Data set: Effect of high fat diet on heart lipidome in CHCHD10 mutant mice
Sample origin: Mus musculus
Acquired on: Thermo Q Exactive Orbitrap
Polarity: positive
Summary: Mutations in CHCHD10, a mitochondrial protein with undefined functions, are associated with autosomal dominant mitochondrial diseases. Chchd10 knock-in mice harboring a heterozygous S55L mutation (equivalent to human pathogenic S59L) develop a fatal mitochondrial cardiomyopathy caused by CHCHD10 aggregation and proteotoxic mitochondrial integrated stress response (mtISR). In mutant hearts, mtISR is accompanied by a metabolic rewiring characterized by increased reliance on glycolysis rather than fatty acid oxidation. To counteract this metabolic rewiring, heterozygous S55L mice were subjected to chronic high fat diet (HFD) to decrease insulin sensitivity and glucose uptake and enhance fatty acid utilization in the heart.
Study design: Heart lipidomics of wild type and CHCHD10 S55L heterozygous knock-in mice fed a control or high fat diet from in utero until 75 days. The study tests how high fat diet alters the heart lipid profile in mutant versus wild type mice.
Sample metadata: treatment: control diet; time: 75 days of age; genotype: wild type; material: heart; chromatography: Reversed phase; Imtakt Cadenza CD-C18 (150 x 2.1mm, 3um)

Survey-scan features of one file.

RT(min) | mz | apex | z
22.54 | 391.2836 | 9.3e5 | -
22.54 | 740.6739 | 6.7e5 | 1
22.54 | 764.6760 | 6.6e5 | 1
22.54 | 726.6594 | 6.3e5 | -
22.54 | 750.6603 | 5.7e5 | 1
22.54 | 698.6273 | 4.2e5 | -
22.54 | 823.7150 | 4.2e5 | -
22.54 | 759.5726 | 3.6e5 | -
22.54 | 818.7190 | 3.6e5 | -
22.56 | 409.3305 | 3.1e6 | 1
22.56 | 752.6742 | 3.1e6 | 1
22.56 | 577.5188 | 2.8e6 | -
22.56 | 383.3149 | 2.5e6 | 1
22.56 | 724.6454 | 1.4e6 | 1
22.56 | 934.8040 | 1.2e6 | 1
22.56 | 720.6140 | 1.0e6 | 1
22.56 | 551.5037 | 9.8e5 | 1
22.56 | 908.7880 | 9.3e5 | -
22.56 | 651.5310 | 7.6e5 | -
22.56 | 1075.8399 | 7.2e5 | 1
22.56 | 723.6212 | 6.2e5 | -
22.56 | 916.7061 | 4.7e5 | 1
22.56 | 796.6311 | 4.4e5 | -
22.56 | 1078.8176 | 4.4e5 | -
22.56 | 720.6848 | 4.3e5 | -
22.56 | 411.3463 | 4.3e5 | -
22.56 | 712.6443 | 3.6e5 | -
22.56 | 676.6223 | 3.6e5 | -
22.56 | 749.6397 | 3.0e5 | -
22.56 | 521.4560 | 3.0e5 | -
22.58 | 798.6384 | 4.0e6 | 1
22.58 | 816.7058 | 1.6e6 | -
22.58 | 1054.2940 | 1.0e6 | 1
22.58 | 832.7043 | 8.1e5 | 1
22.58 | 549.4866 | 7.5e5 | 1
22.58 | 858.7183 | 7.4e5 | 1
22.58 | 795.6290 | 5.0e5 | -
22.58 | 721.6867 | 4.1e5 | -
22.58 | 435.3463 | 3.2e5 | -
22.60 | 1006.7825 | 7.6e5 | 1
22.60 | 896.7391 | 4.8e5 | -
22.60 | 781.6126 | 4.6e5 | -
22.60 | 722.7487 | 3.8e5 | -
22.60 | 882.7168 | 3.6e5 | -
22.62 | 337.2731 | 3.5e6 | 1
22.62 | 833.4710 | 2.8e6 | 1
22.62 | 617.5123 | 2.5e6 | 1
22.62 | 621.6288 | 2.2e6 | 1
22.62 | 850.4978 | 1.7e6 | -
22.62 | 659.5935 | 1.5e6 | 1
22.62 | 808.7016 | 1.5e6 | 1
22.62 | 1169.7388 | 1.2e6 | 1
22.62 | 603.5136 | 1.0e6 | -
22.62 | 782.6837 | 8.8e5 | 1
22.62 | 754.6504 | 7.0e5 | 1
22.62 | 909.7909 | 5.3e5 | -
22.62 | 790.6237 | 3.3e5 | -
22.64 | 851.4816 | 9.9e5 | 1
22.64 | 746.6283 | 8.4e5 | 1
22.64 | 1187.7527 | 5.7e5 | 1
22.64 | 395.3515 | 5.7e5 | 1
22.64 | 895.7376 | 4.8e5 | -
22.64 | 677.6064 | 4.3e5 | -
22.64 | 690.6744 | 3.1e5 | -
22.65 | 781.4575 | 2.7e6 | 1
22.65 | 813.6832 | 9.9e5 | -
22.65 | 759.6332 | 7.4e5 | -
22.65 | 599.4239 | 5.2e5 | -
22.65 | 572.5242 | 4.9e5 | -
22.65 | 773.6485 | 3.2e5 | -
22.65 | 610.5388 | 2.8e5 | -
22.67 | 815.7022 | 2.7e6 | -
22.67 | 784.6401 | 1.0e6 | 1
22.67 | 369.3357 | 9.2e5 | -
22.67 | 676.6575 | 8.3e5 | 1
22.67 | 370.4037 | 8.1e5 | 1
22.67 | 367.3201 | 7.7e5 | -
22.67 | 869.7218 | 7.5e5 | 1
22.67 | 900.7399 | 7.4e5 | 1
22.67 | 758.6255 | 6.4e5 | -
22.67 | 577.5733 | 2.9e5 | -
22.67 | 810.6585 | 2.9e5 | -
22.69 | 642.6021 | 6.0e6 | 1
22.69 | 607.5643 | 4.7e6 | 1
22.69 | 633.5806 | 2.0e6 | 1
22.69 | 634.5404 | 1.9e6 | 1
22.69 | 341.3043 | 1.8e6 | 1
22.69 | 874.7227 | 1.5e6 | 1
22.69 | 620.7061 | 1.3e6 | 1
22.69 | 1034.8164 | 7.6e5 | 1
22.69 | 639.6480 | 5.9e5 | -
22.69 | 712.6811 | 5.6e5 | 1
22.69 | 686.6116 | 4.7e5 | -
22.71 | 720.6491 | 1.8e6 | 1
22.71 | 886.7482 | 1.3e6 | 1
22.71 | 587.5038 | 1.3e6 | 1
22.71 | 1044.7965 | 6.3e5 | 1
22.71 | 784.5832 | 4.6e5 | -
22.71 | 702.6370 | 4.1e5 | -
22.71 | 651.5896 | 3.3e5 | -
22.71 | 960.8182 | 3.2e5 | -
22.71 | 930.7233 | 3.1e5 | -
22.71 | 1155.0973 | 2.8e5 | 1
22.73 | 751.7640 | 2.3e6 | 1
22.73 | 912.7631 | 1.0e6 | 1
22.73 | 614.6219 | 9.9e5 | 1
22.73 | 609.5802 | 7.8e5 | 1
22.73 | 565.5530 | 7.3e5 | 1
22.73 | 1014.7854 | 6.1e5 | 1
22.73 | 583.5671 | 5.5e5 | -
22.73 | 682.6686 | 5.5e5 | -
22.73 | 672.6271 | 3.8e5 | -
22.73 | 264.2679 | 3.8e5 | -
22.73 | 660.9520 | 3.7e5 | -
22.73 | 643.5282 | 3.3e5 | -
22.73 | 811.6619 | 3.1e5 | -
22.73 | 482.4046 | 3.0e5 | -
22.75 | 696.6127 | 3.7e6 | 1
22.75 | 651.5330 | 2.6e6 | 1
22.75 | 737.7477 | 2.0e6 | 1
22.75 | 694.6803 | 1.5e6 | 1
22.75 | 708.6966 | 1.2e6 | 1
22.75 | 723.7312 | 1.0e6 | 1
22.75 | 670.5969 | 1.0e6 | 1
22.75 | 383.3300 | 6.2e5 | 1
22.75 | 658.6469 | 4.9e5 | -
22.75 | 591.5702 | 4.1e5 | -
22.75 | 675.5339 | 3.5e5 | -
22.75 | 660.5558 | 3.0e5 | -
22.77 | 722.6277 | 1.9e6 | 1
22.77 | 608.6325 | 1.5e6 | 1
22.77 | 855.7425 | 1.1e6 | 1
22.77 | 881.7575 | 8.1e5 | 1
22.77 | 698.6462 | 3.5e5 | -
22.77 | 923.7675 | 3.5e5 | 1
22.77 | 911.7512 | 3.0e5 | -
22.79 | 995.3294 | 6.0e6 | 1
22.79 | 994.3285 | 5.7e6 | -
22.79 | 1032.8199 | 2.0e6 | 1
22.79 | 932.7882 | 1.8e6 | 1
22.79 | 760.6433 | 1.6e6 | -
22.79 | 787.6040 | 1.0e6 | -
22.79 | 811.6014 | 9.8e5 | 1
22.79 | 1129.3157 | 9.1e5 | 1
22.79 | 1128.3144 | 7.9e5 | -
22.79 | 635.5951 | 5.3e5 | -
22.79 | 661.6109 | 4.4e5 | 3
22.79 | 884.7335 | 4.4e5 | 1
22.79 | 822.7167 | 4.2e5 | 1
22.79 | 762.5963 | 4.0e5 | -
22.79 | 958.8032 | 3.7e5 | 1
22.79 | 613.5177 | 3.7e5 | -
22.79 | 997.7808 | 3.0e5 | 1
22.79 | 738.0586 | 2.9e5 | -
22.81 | 796.7009 | 9.5e5 | 1
22.81 | 872.7064 | 9.3e5 | 1
22.81 | 1020.7983 | 4.1e5 | -
22.81 | 746.6631 | 3.9e5 | -
22.81 | 819.5295 | 3.6e5 | -
22.83 | 834.7160 | 1.6e6 | 1
22.83 | 1058.8139 | 9.7e5 | 1
22.83 | 699.2553 | 3.1e5 | 3
22.85 | 860.7322 | 1.6e6 | 1
22.85 | 1028.8017 | 1.1e6 | 1
22.85 | 704.6904 | 6.5e5 | 1
22.85 | 1171.7533 | 4.8e5 | 1
22.87 | 835.4857 | 7.9e5 | 1
22.87 | 682.6328 | 7.2e5 | 1
22.87 | 662.9465 | 6.9e5 | -
22.87 | 852.5159 | 4.5e5 | -
22.87 | 656.6171 | 3.3e5 | -
22.87 | 785.5872 | 3.0e5 | -
22.89 | 828.6491 | 3.1e6 | 1
22.89 | 369.3511 | 7.2e5 | -
22.89 | 708.6482 | 6.4e5 | 1
22.89 | 1055.8207 | 2.9e5 | -
22.91 | 794.6191 | 6.3e5 | -
22.91 | 636.5537 | 6.0e5 | -
22.91 | 810.6579 | 3.8e5 | -
22.91 | 793.6121 | 2.9e5 | -
22.93 | 646.6484 | 2.1e6 | 1
22.93 | 696.6848 | 1.2e6 | 1
22.93 | 845.7209 | 5.6e5 | -
22.93 | 944.7380 | 4.1e5 | -
22.93 | 654.6655 | 3.8e5 | -
22.93 | 734.5689 | 3.7e5 | -
22.93 | 565.5663 | 3.7e5 | -
22.93 | 875.7680 | 3.2e5 | -
22.93 | 736.0601 | 2.9e5 | -
22.95 | 866.7783 | 6.2e6 | 1
22.95 | 1068.3472 | 4.1e6 | 1
22.95 | 664.6591 | 3.2e6 | 1
22.95 | 437.3617 | 1.7e6 | 1
22.95 | 549.4870 | 1.6e6 | 1
22.95 | 840.7624 | 1.5e6 | 1
22.95 | 892.7193 | 1.4e6 | 1
22.95 | 778.6928 | 6.6e5 | -
22.95 | 653.5482 | 6.1e5 | -
22.95 | 849.7508 | 4.8e5 | 1
22.95 | 936.8585 | 4.6e5 | -
22.95 | 1030.8124 | 4.3e5 | -
22.95 | 936.7632 | 4.0e5 | -
22.95 | 715.5848 | 3.7e5 | -
22.95 | 831.7404 | 3.6e5 | -
22.95 | 950.8716 | 3.5e5 | -
22.95 | 972.7695 | 3.1e5 | -
22.95 | 523.4718 | 2.9e5 | -
22.97 | 892.7940 | 5.7e6 | 1
22.97 | 780.7061 | 2.9e6 | 1
22.97 | 794.7215 | 2.6e6 | -
22.97 | 411.3461 | 1.5e6 | 1
22.97 | 806.7218 | 1.4e6 | 1
22.97 | 810.7165 | 1.4e6 | 1
22.97 | 766.6906 | 1.4e6 | 1
22.97 | 752.6766 | 1.2e6 | 1
22.97 | 820.7367 | 1.1e6 | 1
22.97 | 768.7053 | 9.6e5 | 1
22.97 | 782.6431 | 8.7e5 | 1
22.97 | 615.5334 | 8.3e5 | 1
22.97 | 792.7061 | 7.8e5 | 1
22.97 | 972.8564 | 7.4e5 | 1
22.97 | 832.7393 | 5.5e5 | -
22.97 | 751.6550 | 5.4e5 | -
22.97 | 948.8572 | 4.8e5 | 1
22.97 | 936.8156 | 4.7e5 | 1
22.97 | 726.6954 | 4.5e5 | -
22.97 | 1004.8025 | 4.5e5 | -
22.97 | 970.8397 | 4.5e5 | -
22.97 | 1035.8166 | 4.4e5 | -
22.97 | 976.8881 | 4.3e5 | -
22.97 | 584.5606 | 3.8e5 | -
22.97 | 473.3985 | 3.5e5 | -
22.97 | 959.8445 | 3.2e5 | -
22.97 | 589.5178 | 3.0e5 | -
22.98 | 748.6434 | 2.8e6 | 1
22.98 | 871.7346 | 1.8e6 | 1
22.98 | 551.5035 | 1.1e6 | 1
22.98 | 722.6280 | 1.1e6 | -
22.98 | 825.6745 | 1.1e6 | -
22.98 | 754.6909 | 8.4e5 | 1
22.98 | 838.6933 | 8.2e5 | -
22.98 | 883.7730 | 8.0e5 | -
22.98 | 946.8412 | 5.2e5 | 1
22.98 | 622.6489 | 5.1e5 | -
22.98 | 1188.7518 | 5.0e5 | -
22.98 | 826.7117 | 4.6e5 | -
22.98 | 784.6585 | 4.2e5 | -
22.98 | 632.5276 | 4.2e5 | -
22.98 | 740.6735 | 3.9e5 | -
22.98 | 728.6534 | 3.8e5 | -
23.00 | 788.6745 | 5.7e6 | 1
23.00 | 862.7472 | 3.1e6 | -
23.00 | 809.4903 | 3.0e6 | 1
23.00 | 810.5997 | 2.6e6 | -
23.00 | 836.7309 | 2.6e6 | 1
23.00 | 788.6146 | 2.5e6 | -
23.00 | 722.6641 | 2.5e6 | 1
23.00 | 786.5994 | 2.5e6 | -
23.00 | 578.5221 | 1.8e6 | -
23.00 | 806.5689 | 1.4e6 | -
23.00 | 1042.8183 | 1.3e6 | 1
23.00 | 774.6595 | 1.2e6 | 1
23.00 | 835.6016 | 1.1e6 | -
23.00 | 857.7567 | 9.6e5 | 1
23.00 | 842.7014 | 7.1e5 | 1
23.00 | 606.5527 | 5.1e5 | -
23.00 | 944.8254 | 3.5e5 | -
23.02 | 888.7638 | 4.0e6 | 1
23.02 | 531.4073 | 2.6e6 | 1
23.02 | 696.6490 | 2.5e6 | 1
23.02 | 786.6586 | 1.5e6 | -
23.02 | 880.7575 | 1.0e6 | -
23.04 | 611.5543 | 9.7e5 | -
23.04 | 423.3976 | 3.7e5 | -
23.06 | 763.6007 | 5.5e6 | 1
23.06 | 864.7632 | 5.3e6 | -
23.06 | 575.4085 | 4.6e6 | 1
23.06 | 373.2366 | 4.2e6 | 1
23.06 | 545.5077 | 3.6e6 | 1
23.06 | 481.3305 | 3.4e6 | 1
23.06 | 685.5190 | 3.1e6 | 1
23.06 | 563.4092 | 3.1e6 | -
23.06 | 589.4249 | 3.1e6 | 1
23.06 | 796.5533 | 3.0e6 | -
23.06 | 1142.3651 | 2.9e6 | 1
23.06 | 427.2833 | 2.8e6 | -
23.06 | 731.5743 | 2.5e6 | -
23.06 | 463.4288 | 2.3e6 | -
23.06 | 477.4453 | 2.3e6 | -
23.06 | 823.6568 | 2.2e6 | 1
23.06 | 521.3620 | 2.2e6 | -
23.06 | 465.4449 | 2.1e6 | -
23.06 | 657.4870 | 2.1e6 | 1
23.06 | 381.2418 | 2.0e6 | -
23.06 | 643.4710 | 1.9e6 | -
23.06 | 781.6118 | 1.9e6 | 1
23.06 | 469.3309 | 1.8e6 | -
23.06 | 585.5391 | 1.8e6 | 1
23.06 | 826.6683 | 1.6e6 | -
23.06 | 725.5473 | 1.5e6 | -
23.06 | 453.2990 | 1.4e6 | -
23.06 | 478.4480 | 1.3e6 | -
23.06 | 355.2260 | 1.2e6 | -
23.06 | 612.5579 | 1.0e6 | -
23.06 | 597.5388 | 7.9e5 | -
23.06 | 435.3978 | 7.8e5 | -
23.06 | 475.4288 | 7.4e5 | -
23.06 | 353.3199 | 7.3e5 | -
23.06 | 339.3042 | 6.9e5 | -
23.06 | 493.3310 | 5.4e5 | -
23.08 | 739.5656 | 4.7e6 | 1
23.08 | 507.3463 | 4.1e6 | 1
23.08 | 327.3039 | 4.0e6 | 1
23.08 | 331.1898 | 4.0e6 | 1
23.08 | 599.5533 | 3.8e6 | 1
23.08 | 838.6667 | 3.7e6 | -
23.08 | 549.3935 | 3.4e6 | 1
23.08 | 387.2523 | 3.3e6 | 1
23.08 | 796.7077 | 3.2e6 | -
23.08 | 834.5953 | 2.7e6 | -
23.08 | 341.3197 | 2.7e6 | -
23.08 | 495.3461 | 2.6e6 | 1
23.08 | 395.3666 | 2.1e6 | -
23.08 | 381.3511 | 1.9e6 | -
23.08 | 632.4739 | 1.9e6 | -
23.08 | 409.3823 | 1.8e6 | -
23.08 | 259.2415 | 1.7e6 | -
23.08 | 251.1275 | 7.4e5 | -
23.08 | 407.3664 | 6.6e5 | -
23.08 | 401.2682 | 6.5e5 | -
23.08 | 423.2886 | 5.7e5 | -
23.08 | 287.2727 | 5.6e5 | -
23.08 | 385.2729 | 4.2e5 | -
23.10 | 617.4551 | 3.2e6 | 1
23.10 | 727.5651 | 3.0e6 | 1
23.10 | 863.7520 | 2.8e6 | -
23.10 | 631.4711 | 2.7e6 | -
23.10 | 319.1899 | 2.0e6 | -
23.10 | 439.2836 | 1.9e6 | 1
23.10 | 796.5689 | 1.9e6 | -
23.10 | 413.2678 | 1.6e6 | -
23.10 | 285.2573 | 1.5e6 | -
23.10 | 313.2887 | 1.5e6 | -
23.10 | 271.2415 | 1.3e6 | -
23.10 | 449.4133 | 1.2e6 | -
23.10 | 299.2732 | 9.1e5 | -
23.10 | 371.2209 | 6.3e5 | -
23.10 | 345.2054 | 5.3e5 | -
23.10 | 257.2258 | 4.9e5 | -
23.10 | 393.3507 | 4.4e5 | -
23.10 | 325.2887 | 4.0e5 | -
23.12 | 828.6821 | 4.7e6 | 1
23.12 | 914.7791 | 2.4e6 | 1
23.12 | 678.6757 | 1.0e6 | -
23.12 | 263.1275 | 1.0e6 | -
23.12 | 537.3928 | 9.4e5 | -
23.12 | 951.7355 | 5.9e5 | -
23.14 | 833.5833 | 3.4e6 | -
23.14 | 367.3354 | 9.9e5 | -
23.14 | 938.7792 | 8.9e5 | -
23.14 | 273.2571 | 8.2e5 | -
23.14 | 722.6633 | 7.5e5 | -
23.16 | 750.6588 | 1.8e6 | 1
23.16 | 802.6908 | 1.6e6 | 1
23.16 | 776.6747 | 1.4e6 | -
23.16 | 636.6637 | 9.3e5 | -
23.16 | 615.5337 | 8.4e5 | -
23.16 | 624.5060 | 7.6e5 | -
23.16 | 622.6127 | 6.4e5 | -
23.16 | 710.7012 | 5.4e5 | -
23.18 | 786.5997 | 1.3e6 | 1
23.18 | 648.7373 | 1.2e6 | 1
23.18 | 761.5861 | 7.7e5 | -
23.18 | 650.5209 | 5.9e5 | -
23.18 | 950.7323 | 5.7e5 | -
23.18 | 836.6118 | 5.4e5 | -
23.18 | 660.6645 | 3.3e5 | -
23.20 | 890.7222 | 1.4e6 | 1
23.20 | 724.6430 | 1.3e6 | 1
23.20 | 383.3300 | 7.7e5 | -
23.20 | 806.5689 | 7.1e5 | -
23.20 | 878.7798 | 7.0e5 | -
23.20 | 960.8575 | 7.0e5 | 1
23.20 | 900.7687 | 6.4e5 | -
23.20 | 1189.7609 | 4.3e5 | -
23.20 | 698.6271 | 3.9e5 | -
23.20 | 964.7933 | 3.9e5 | -
23.20 | 936.8149 | 3.6e5 | -
23.20 | 996.3277 | 3.4e5 | -
23.22 | 894.8087 | 4.7e6 | 1
23.22 | 921.8284 | 1.8e6 | 1
23.22 | 916.7381 | 1.5e6 | 1
23.22 | 974.8725 | 9.7e5 | 1
23.22 | 873.7527 | 5.5e5 | -
23.22 | 1000.8875 | 5.1e5 | 1
23.22 | 967.7565 | 4.6e5 | -
23.22 | 754.7269 | 4.5e5 | -
23.22 | 633.6365 | 4.4e5 | -
23.22 | 708.6121 | 4.2e5 | -
23.22 | 732.7223 | 4.1e5 | -
